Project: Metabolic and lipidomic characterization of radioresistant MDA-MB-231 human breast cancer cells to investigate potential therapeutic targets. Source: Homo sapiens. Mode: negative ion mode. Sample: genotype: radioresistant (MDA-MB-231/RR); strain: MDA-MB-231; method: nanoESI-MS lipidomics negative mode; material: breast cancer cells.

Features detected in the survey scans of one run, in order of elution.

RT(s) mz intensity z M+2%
1 611.6 5.0e3 - -
1 612.7 5.1e3 - -
1 722.6 4.1e3 - -
1 806.9 6.2e3 - -
1 719.7 4.3e3 1 -
1 809.7 4.0e3 - -
1 1067.1 3.9e3 - -
2 775.5 3.8e3 - -
2 844.3 3.1e3 - -
2 1066.4 5.3e3 - -
2 593.2 3.7e3 - -
2 833.0 3.3e3 - -
2 886.6 6.2e3 - -
2 590.4 4.3e3 - -
2 1040.3 3.3e3 1 -
2 600.4 3.7e3 - -
2 550.6 3.5e3 - -
2 638.7 3.2e3 - -
2 830.4 2.9e3 - -
3 558.5 5.9e3 - -
3 540.4 3.7e3 - -
3 718.6 7.1e3 - -
3 567.3 5.1e3 - -
3 631.5 3.2e3 - -
3 582.1 5.7e3 - -
3 758.0 4.6e3 - -
3 1065.8 3.5e3 - -
3 558.7 6.5e3 - -
3 552.1 4.6e3 1 -
3 641.2 4.0e3 - -
3 626.4 3.3e3 - -
3 744.6 3.0e3 - -
3 723.6 3.0e3 - -
3 560.8 6.4e3 - -
3 612.4 5.8e3 - -
3 750.5 3.1e3 - -
3 636.0 3.0e3 - -
3 508.7 4.6e3 - -
4 560.3 4.4e3 - -
4 582.7 7.4e3 - -
4 606.8 6.3e3 - -
4 759.4 5.3e3 - -
4 560.4 4.9e3 - -
4 760.7 6.5e3 - -
4 632.1 4.8e3 - -
4 577.4 4.0e3 - -
4 534.1 3.8e3 - -
4 831.3 3.4e3 - -
4 589.2 4.2e3 - -
4 637.2 3.0e3 - -
4 1037.4 3.0e3 - -
4 595.8 4.3e3 - -
4 887.6 6.0e3 - -
4 595.0 5.6e3 - -
4 790.3 5.1e3 - -
4 628.2 3.3e3 - -
4 510.1 3.0e3 - -
4 565.7 7.2e3 - -
4 761.3 5.9e3 - -
4 557.8 3.7e3 - -
4 599.4 3.2e3 - -
4 601.0 3.0e3 - -
4 792.3 3.0e3 - -
4 632.0 4.6e3 - -
4 775.5 4.0e3 - -
4 550.6 3.8e3 - -
4 1041.8 3.8e3 - -
5 567.0 5.7e3 - -
5 509.1 4.8e3 - -
5 549.7 4.0e3 - -
5 580.9 3.9e3 - -
5 1078.0 2.9e3 - -
5 597.6 4.5e3 - -
5 804.5 3.6e3 - -
5 883.5 3.0e3 - -
5 556.5 4.3e3 - -
5 593.1 4.1e3 - -
5 577.1 3.7e3 - -
5 1091.1 3.5e3 - -
5 604.9 3.3e3 - -
5 561.2 7.4e3 - -
5 549.1 4.5e3 - -
5 757.7 4.2e3 - -
5 638.2 3.7e3 - -
5 1069.7 2.9e3 - -
5 592.4 5.0e3 - -
5 600.2 4.2e3 - -
5 618.1 4.1e3 - -
5 749.5 3.9e3 - -
5 791.4 3.0e3 - -
5 862.5 2.9e3 - -
5 721.5 3.7e3 - -
5 635.5 3.3e3 - -
5 1069.3 3.1e3 - -
6 558.7 7.4e3 - -
6 592.1 7.3e3 - -
6 639.9 3.5e3 - -
6 1060.5 3.3e3 - -
6 648.2 3.0e3 - -
6 807.2 6.9e3 - -
6 750.5 3.9e3 - -
6 722.5 3.4e3 1 -
6 1058.6 3.2e3 - -
6 804.4 2.9e3 - -
6 576.1 5.9e3 - -
6 611.5 5.7e3 - -
6 887.6 5.3e3 - -
6 599.9 4.7e3 - -
6 819.3 4.1e3 - -
6 1064.1 3.6e3 - -
6 569.2 3.2e3 - -
6 1038.5 3.2e3 - -
6 861.7 3.1e3 - -
6 539.1 6.4e3 - -
6 558.6 5.8e3 - -
6 1030.4 3.0e3 - -
6 625.0 3.0e3 - -
6 1059.2 3.0e3 1 -
6 609.2 7.2e3 - -
6 590.0 5.9e3 - -
6 552.0 4.1e3 - -
6 591.2 3.7e3 - -
6 762.2 3.7e3 - -
6 818.6 5.9e3 - -
6 836.4 4.4e3 - -
6 782.3 3.1e3 - -
6 783.4 3.0e3 - -
6 766.5 4.0e3 - -
6 846.4 3.1e3 - -
6 758.1 5.5e3 - -
6 774.5 5.0e3 - -
6 634.0 3.7e3 - -
6 744.6 3.4e3 - -
6 864.1 3.3e3 - -
6 1059.3 3.2e3 - -
6 605.9 3.0e3 - -
7 567.9 6.3e3 - -
7 607.7 6.3e3 - -
7 510.9 5.7e3 - -
7 1038.4 4.1e3 - -
7 722.5 3.7e3 - -
7 630.3 3.6e3 - -
7 773.6 3.4e3 - -
7 1057.0 3.3e3 - -
7 746.5 3.2e3 - -
7 590.6 3.0e3 - -
7 757.3 2.9e3 - -
7 534.1 4.5e3 - -
7 805.5 4.1e3 - -
7 615.0 3.5e3 - -
7 1036.5 3.0e3 - -
7 1061.9 2.9e3 - -
7 1028.5 2.9e3 - -
7 533.0 3.4e3 - -
7 844.4 3.1e3 - -
7 626.2 4.7e3 1 -
7 1085.3 3.1e3 - -
7 550.9 3.0e3 - -
7 599.1 3.0e3 - -
7 511.3 4.3e3 - -
7 832.1 3.5e3 - -
7 642.0 3.4e3 - -
7 1088.4 3.2e3 - -
7 640.8 3.2e3 - -
7 549.7 3.2e3 - -
7 864.7 3.1e3 - -
7 575.3 2.9e3 - -
7 568.2 7.3e3 1 -
7 886.6 6.0e3 - -
7 595.4 5.9e3 - -
7 591.9 5.6e3 - -
7 576.1 5.0e3 - -
7 1039.4 3.2e3 - -
7 628.2 3.1e3 - -
7 774.6 3.1e3 - -
7 810.9 3.0e3 - -
7 589.0 4.9e3 - -
7 596.8 4.5e3 - -
7 837.5 3.1e3 - -
7 783.3 3.0e3 - -
7 776.6 2.9e3 - -
8 615.6 5.2e3 - -
8 631.0 5.0e3 - -
8 750.6 4.4e3 - -
8 556.6 4.3e3 - -
8 644.0 3.4e3 - -
8 1053.9 3.0e3 - -
8 790.6 5.0e3 - -
8 540.2 4.2e3 - -
8 622.2 2.9e3 - -
8 748.7 7.5e3 - -
8 747.5 7.2e3 - -
8 1066.2 4.5e3 - -
8 560.3 3.9e3 - -
8 597.9 3.6e3 - -
8 1040.3 3.5e3 1 -
8 509.4 3.1e3 - -
8 819.4 6.0e3 1 -
8 633.1 4.1e3 - -
8 764.5 4.0e3 - -
